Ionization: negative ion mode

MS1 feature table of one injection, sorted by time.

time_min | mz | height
12.46 | 169.880 | 6.1e0
12.46 | 210.822 | 3.9e0
12.48 | 134.894 | 1.5e1
12.48 | 112.987 | 1.1e1
12.48 | 118.929 | 9.1e0
12.48 | 114.935 | 6.1e0
12.50 | 137.009 | 1.3e1
12.50 | 270.863 | 8.1e0
12.55 | 265.145 | 8.7e0
12.55 | 242.860 | 7.2e0
12.57 | 143.895 | 1.0e1
12.57 | 296.795 | 4.1e0
12.58 | 379.150 | 2.5e1
12.58 | 144.923 | 7.2e0
12.58 | 171.100 | 6.8e0
12.58 | 513.230 | 6.1e0
12.58 | 246.858 | 3.0e0
12.60 | 545.168 | 2.4e1
12.60 | 118.925 | 1.4e1
12.60 | 697.106 | 1.4e1
12.60 | 537.123 | 1.0e1
12.60 | 185.029 | 6.1e0
12.62 | 843.029 | 5.1e0
12.63 | 545.159 | 2.4e1
12.63 | 339.123 | 1.7e1
12.63 | 182.986 | 5.1e0
12.63 | 713.206 | 5.1e0
12.63 | 733.082 | 3.0e0
12.65 | 200.892 | 3.2e1
12.65 | 159.890 | 1.9e1
12.65 | 145.902 | 9.1e0
12.67 | 144.893 | 1.9e1
12.67 | 167.880 | 9.2e0
12.69 | 160.893 | 2.8e1
12.69 | 164.897 | 2.0e1
12.69 | 140.901 | 1.1e1
12.69 | 240.864 | 6.1e0
12.70 | 311.173 | 1.4e1
12.70 | 112.981 | 8.1e0
12.70 | 187.892 | 7.0e0
12.72 | 129.936 | 6.1e0
12.75 | 136.893 | 8.1e0
12.77 | 486.285 | 2.3e1
12.77 | 112.986 | 1.5e1
12.79 | 156.894 | 1.9e1
12.81 | 146.901 | 1.5e1
12.81 | 102.938 | 1.3e1
12.82 | 735.495 | 1.5e1
12.84 | 164.893 | 2.0e1
12.84 | 174.861 | 1.7e1
12.87 | 117.929 | 1.7e1
12.89 | 125.929 | 6.1e0
12.92 | 156.898 | 1.8e1
12.92 | 201.897 | 9.1e0
12.92 | 299.255 | 8.1e0
12.94 | 142.889 | 1.6e1
12.96 | 159.895 | 2.2e1
12.96 | 146.897 | 1.4e1
12.96 | 118.930 | 1.2e1
12.98 | 831.485 | 7.1e0
12.98 | 593.156 | 6.1e0
12.99 | 735.477 | 1.5e1
12.99 | 265.150 | 6.1e0
13.01 | 137.011 | 9.1e0
13.04 | 433.239 | 3.3e1
13.04 | 270.863 | 7.1e0
13.06 | 113.930 | 6.0e0
13.08 | 311.172 | 2.2e1
13.08 | 101.970 | 6.1e0
13.08 | 142.943 | 3.0e0
13.09 | 158.899 | 1.6e1
13.13 | 146.902 | 1.5e1
13.13 | 190.931 | 8.1e0
13.15 | 143.902 | 1.2e1
13.15 | 199.856 | 6.1e0
13.16 | 164.894 | 1.8e1
13.16 | 309.174 | 1.6e1
13.16 | 174.866 | 1.5e1
13.18 | 134.897 | 1.4e1
13.18 | 167.878 | 9.1e0
13.18 | 593.164 | 6.1e0
13.20 | 158.894 | 1.6e1
13.21 | 112.990 | 1.1e1
13.21 | 136.893 | 9.1e0
13.23 | 297.248 | 8.1e0
13.23 | 189.856 | 6.1e0
13.25 | 518.973 | 1.6e1
13.26 | 486.285 | 1.0e1
13.26 | 137.012 | 8.1e0
13.26 | 101.934 | 6.1e0
13.28 | 102.936 | 1.1e1
13.30 | 146.898 | 1.5e1
13.32 | 125.929 | 5.2e0
13.32 | 330.837 | 3.0e0
13.33 | 160.891 | 1.6e1
13.33 | 142.944 | 6.1e0
13.35 | 523.162 | 7.5e0
13.35 | 246.860 | 5.1e0
13.37 | 164.895 | 2.0e1
13.37 | 134.896 | 1.3e1
13.37 | 118.926 | 9.1e0
13.37 | 199.852 | 6.7e0
13.38 | 164.899 | 1.7e1
13.38 | 156.899 | 1.5e1
13.38 | 279.168 | 1.4e1
13.38 | 276.794 | 5.1e0
13.38 | 637.182 | 4.1e0
13.40 | 178.845 | 1.3e1
13.40 | 102.939 | 1.2e1
13.40 | 137.008 | 7.0e0
13.42 | 158.895 | 1.4e1
13.43 | 161.896 | 2.2e1
13.43 | 123.900 | 5.1e0
13.45 | 117.932 | 1.7e1
13.47 | 160.894 | 2.2e1
13.47 | 202.893 | 7.1e0
13.47 | 233.188 | 6.1e0
13.47 | 101.937 | 6.1e0
13.47 | 113.930 | 5.1e0
13.49 | 342.865 | 6.1e0
13.49 | 125.927 | 4.1e0
13.50 | 114.939 | 8.1e0
13.54 | 136.893 | 7.1e0
13.54 | 145.975 | 5.9e0
13.57 | 601.386 | 5.1e0
13.60 | 159.892 | 2.1e1
13.60 | 311.170 | 1.4e1
13.60 | 134.896 | 1.1e1
13.60 | 137.014 | 1.0e1
13.60 | 246.861 | 9.1e0
13.60 | 175.875 | 5.1e0
13.64 | 734.481 | 1.9e1
13.64 | 299.255 | 7.1e0
13.67 | 156.896 | 2.1e1
13.67 | 118.928 | 1.3e1
13.67 | 143.896 | 1.1e1
13.69 | 200.896 | 3.1e1
13.69 | 381.235 | 1.2e1
13.71 | 485.286 | 1.9e1
13.71 | 114.936 | 8.9e0
13.72 | 164.893 | 2.0e1
13.72 | 299.267 | 7.1e0
13.72 | 101.925 | 4.1e0
13.74 | 145.900 | 9.1e0
13.74 | 137.009 | 8.9e0
13.74 | 148.902 | 6.7e0
13.76 | 167.876 | 9.1e0
13.76 | 202.888 | 5.1e0
13.77 | 734.462 | 1.6e1
13.77 | 735.459 | 1.4e1
13.77 | 102.933 | 7.5e0
13.77 | 246.862 | 6.1e0
13.79 | 143.901 | 7.1e0
13.79 | 104.930 | 6.1e0
13.79 | 199.854 | 5.1e0
13.81 | 113.928 | 5.1e0
13.81 | 741.499 | 5.1e0
13.81 | 925.224 | 5.1e0
13.86 | 159.895 | 2.0e1
13.88 | 140.898 | 1.1e1
13.88 | 101.968 | 5.1e0
13.89 | 158.890 | 1.3e1
13.89 | 137.010 | 9.1e0
13.94 | 311.170 | 1.0e1
13.94 | 182.987 | 6.1e0
13.96 | 118.927 | 1.1e1
13.98 | 734.483 | 1.7e1
13.98 | 113.928 | 7.1e0
14.00 | 127.927 | 5.1e0
14.01 | 142.886 | 1.5e1
14.03 | 101.936 | 1.3e1
14.03 | 114.937 | 8.1e0
14.05 | 485.278 | 2.2e1
14.05 | 114.933 | 7.1e0
14.05 | 180.950 | 3.0e0
14.06 | 160.893 | 2.3e1
14.06 | 156.895 | 1.6e1
14.08 | 117.927 | 1.6e1
14.10 | 144.885 | 2.1e1
14.10 | 158.895 | 2.0e1
14.10 | 734.476 | 2.0e1
14.10 | 140.905 | 5.1e0
14.11 | 101.967 | 6.1e0
14.13 | 160.895 | 2.2e1
14.13 | 137.012 | 1.0e1
14.13 | 154.948 | 8.1e0
14.13 | 102.968 | 6.1e0
14.15 | 169.875 | 8.1e0
14.15 | 200.849 | 4.7e0
14.17 | 159.892 | 2.5e1
14.17 | 102.936 | 1.1e1
14.20 | 483.285 | 1.7e1
14.20 | 297.245 | 5.1e0
14.22 | 145.896 | 7.1e0
14.23 | 485.286 | 2.5e1
14.23 | 158.897 | 1.8e1
14.23 | 169.880 | 1.5e1
14.23 | 198.899 | 1.0e1
14.23 | 668.585 | 3.0e0
14.23 | 187.885 | 3.0e0
